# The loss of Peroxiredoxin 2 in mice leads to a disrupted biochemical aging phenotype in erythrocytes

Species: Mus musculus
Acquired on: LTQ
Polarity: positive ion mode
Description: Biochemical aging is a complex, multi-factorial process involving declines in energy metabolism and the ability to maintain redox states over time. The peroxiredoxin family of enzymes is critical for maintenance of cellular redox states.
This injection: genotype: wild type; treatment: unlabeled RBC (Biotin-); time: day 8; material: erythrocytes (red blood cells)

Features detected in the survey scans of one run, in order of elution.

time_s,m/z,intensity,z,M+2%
331,798.4,7.7e4,1,-
331,320.2,6.5e4,-,-
331,517.4,3.6e4,-,-
331,262.1,2.3e4,-,-
331,646.7,2.1e4,-,-
331,755.3,1.9e4,-,-
331,476.3,5.6e4,-,-
331,516.3,5.1e4,-,-
331,607.3,4.3e4,1,-
331,560.4,4.1e4,-,-
331,610.4,3.9e4,-,-
331,719.5,2.7e4,-,-
331,904.2,2.6e4,-,-
331,780.4,2.4e4,-,-
331,236.1,2.4e4,-,-
331,565.4,2.4e4,-,-
331,773.7,1.9e4,-,-
331,890.2,1.8e4,-,-
331,276.2,1.3e4,-,-
331,604.3,4.3e4,-,-
331,779.3,2.7e4,-,-
331,249.2,1.7e4,-,-
331,237.2,1.7e4,-,-
332,699.3,3.2e4,-,-
332,842.5,3.2e4,1,-
332,627.6,2.4e4,-,-
332,862.1,2.0e4,-,-
332,784.4,6.8e4,-,-
332,722.2,4.6e4,-,-
332,129.1,4.3e4,-,-
332,844.5,4.1e4,1,-
332,580.3,4.0e4,-,-
332,572.3,3.4e4,-,-
332,306.3,3.0e4,-,-
332,766.9,2.8e4,-,-
332,437.2,2.8e4,-,-
332,774.6,2.6e4,-,-
332,871.0,2.4e4,-,-
332,756.6,1.9e4,-,-
332,189.1,1.7e4,-,-
332,149.1,1.1e4,-,-
333,832.5,7.8e4,1,-
333,337.1,7.6e4,-,-
333,811.6,6.8e4,-,-
333,636.4,6.8e4,1,-
333,834.6,5.7e4,-,-
333,327.3,5.6e4,-,-
333,858.5,4.8e4,1,-
333,820.5,4.5e4,-,-
333,892.2,4.1e4,1,-
333,315.2,4.0e4,-,-
333,821.5,4.0e4,-,-
333,561.4,3.8e4,-,-
333,574.3,3.7e4,-,-
333,866.5,3.6e4,-,-
333,628.2,3.5e4,-,-
333,760.7,3.1e4,-,-
333,635.3,2.9e4,-,-
333,797.6,2.7e4,-,-
333,661.5,2.6e4,-,-
333,783.4,2.5e4,-,-
333,700.4,2.5e4,-,-
333,640.3,2.3e4,-,-
333,616.4,2.3e4,-,-
333,854.3,2.3e4,-,-
333,621.4,2.3e4,-,-
333,652.4,2.1e4,-,-
333,727.5,2.1e4,-,-
333,910.6,2.0e4,-,-
333,374.1,1.9e4,-,-
333,793.3,1.8e4,-,-
333,190.1,1.6e4,-,-
333,537.5,1.5e4,-,-
333,335.0,7.5e4,-,-
333,417.3,6.4e4,-,-
333,674.1,5.3e4,1,-
333,468.0,4.9e4,-,-
333,836.4,4.5e4,-,-
333,822.5,3.9e4,-,-
333,372.2,3.5e4,-,-
333,688.3,2.9e4,-,-
333,903.6,2.8e4,-,-
333,817.3,2.8e4,-,-
333,514.3,2.6e4,-,-
333,691.5,2.4e4,-,-
333,660.1,2.4e4,-,-
333,726.3,2.3e4,-,-
333,612.5,2.0e4,-,-
333,744.5,1.8e4,-,-
333,877.4,1.8e4,-,-
333,905.1,1.7e4,-,-
333,248.2,1.3e4,-,-
333,357.2,6.2e4,-,-
333,586.2,4.5e4,1,-
333,864.4,3.9e4,1,-
333,786.7,3.0e4,-,-
333,741.4,2.9e4,-,-
333,684.1,2.9e4,-,-
333,633.4,2.7e4,-,-
333,598.1,2.4e4,-,-
